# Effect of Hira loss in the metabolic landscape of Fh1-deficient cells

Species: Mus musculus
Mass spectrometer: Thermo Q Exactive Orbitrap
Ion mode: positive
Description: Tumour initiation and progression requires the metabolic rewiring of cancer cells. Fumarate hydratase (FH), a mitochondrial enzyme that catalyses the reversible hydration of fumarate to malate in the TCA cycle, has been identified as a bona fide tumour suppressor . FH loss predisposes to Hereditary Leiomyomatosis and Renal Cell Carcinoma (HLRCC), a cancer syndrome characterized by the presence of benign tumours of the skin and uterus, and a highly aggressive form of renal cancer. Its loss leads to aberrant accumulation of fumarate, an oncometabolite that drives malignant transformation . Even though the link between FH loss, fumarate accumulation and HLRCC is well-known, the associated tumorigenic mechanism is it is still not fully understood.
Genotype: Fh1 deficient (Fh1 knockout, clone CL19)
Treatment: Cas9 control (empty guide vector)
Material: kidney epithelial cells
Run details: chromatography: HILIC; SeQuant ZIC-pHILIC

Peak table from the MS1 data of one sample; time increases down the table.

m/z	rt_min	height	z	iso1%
220.896	17.01	2.2e5	-	-
390.801	17.01	2.1e5	-	-
510.741	17.01	2.1e5	-	-
490.822	17.01	2.0e5	-	-
534.760	17.01	2.0e5	-	-
696.742	17.01	1.9e5	-	-
243.980	17.03	1.5e6	1	6
366.822	17.03	1.3e6	-	-
202.892	17.03	1.3e6	-	-
344.839	17.03	8.8e5	-	-
260.857	17.03	7.5e5	-	-
284.837	17.03	6.9e5	-	-
180.904	17.03	4.7e5	-	-
382.795	17.03	4.0e5	-	-
338.805	17.03	3.4e5	-	-
158.922	17.03	2.7e5	-	-
612.760	17.03	2.6e5	-	-
368.819	17.03	2.5e5	-	-
528.778	17.03	2.5e5	-	-
346.838	17.03	2.3e5	-	-
466.778	17.03	2.3e5	-	-
164.898	17.03	1.9e5	-	-
216.868	17.05	1.7e6	-	-
178.873	17.05	1.0e6	-	-
298.813	17.05	6.8e5	-	-
218.866	17.05	4.1e5	-	-
444.796	17.05	3.1e5	-	-
360.813	17.05	2.8e5	-	-
404.777	17.05	2.2e5	-	-
96.928	17.07	8.3e5	-	-
364.963	17.07	6.5e5	1	15
272.033	17.07	3.6e5	-	-
138.919	17.07	2.6e5	-	-
196.878	17.07	2.4e5	-	-
325.177	17.09	8.1e5	1	20
83.060	17.11	2.3e6	-	-
421.173	17.11	1.2e6	1	20
90.091	17.11	1.2e6	-	-
198.923	17.11	8.8e5	-	-
288.006	17.11	3.9e5	-	-
368.958	17.11	2.3e5	-	-
252.048	17.15	2.1e6	-	-
144.982	17.19	1.8e6	-	-
232.040	17.19	5.6e5	-	-
124.087	17.26	1.9e6	-	-
88.076	17.26	1.6e6	-	-
90.091	17.26	1.3e6	1	6
147.162	17.30	2.9e5	-	-
461.138	17.32	8.5e5	-	-
209.069	17.32	2.2e5	-	-
129.139	17.34	1.8e6	-	-
247.166	17.34	3.9e5	-	-
212.103	17.40	1.0e6	-	-
212.077	17.40	2.5e5	-	-
112.112	17.42	4.1e5	-	-
234.918	17.42	3.2e5	-	-
186.912	17.42	2.0e5	-	-
207.124	17.44	2.9e5	-	-
180.086	17.44	2.0e5	-	-
88.076	17.46	1.7e6	-	-
98.983	17.46	7.2e5	-	-
212.112	17.46	2.7e5	-	-
124.087	17.48	2.3e6	-	-
166.097	17.48	2.1e6	-	-
143.081	17.48	1.6e6	1	8
125.071	17.48	1.5e6	-	-
184.073	17.48	1.4e6	1	8
146.980	17.48	1.1e6	-	-
118.086	17.48	1.0e6	-	-
189.113	17.48	9.5e5	-	-
157.170	17.48	6.8e5	-	-
98.983	17.48	4.7e5	-	-
175.119	17.48	4.5e5	-	-
156.138	17.48	3.4e5	-	-
165.113	17.48	3.3e5	-	-
140.011	17.48	3.3e5	-	-
128.082	17.48	3.2e5	-	-
136.062	17.48	3.1e5	-	-
149.117	17.48	2.7e5	-	-
332.185	17.48	2.4e5	-	-
221.138	17.48	2.3e5	-	-
139.015	17.48	2.3e5	-	-
215.023	17.48	2.1e5	-	-
102.128	17.50	1.4e6	-	-
89.107	17.50	5.3e5	-	-
202.180	17.50	2.5e5	-	-
105.074	17.50	2.2e5	-	-
168.113	17.54	2.3e5	-	-
226.904	17.54	2.2e5	-	-
254.994	17.56	2.0e5	-	-
126.055	17.58	6.9e5	-	-
212.112	17.58	3.2e5	-	-
141.113	17.58	2.5e5	-	-
114.091	17.60	1.3e6	1	11
212.074	17.60	2.5e5	-	-
370.233	17.62	2.4e5	-	-
109.076	17.68	3.5e5	-	-
308.091	17.68	3.4e5	-	-
617.821	17.68	2.2e5	-	-
212.117	17.68	2.1e5	-	-
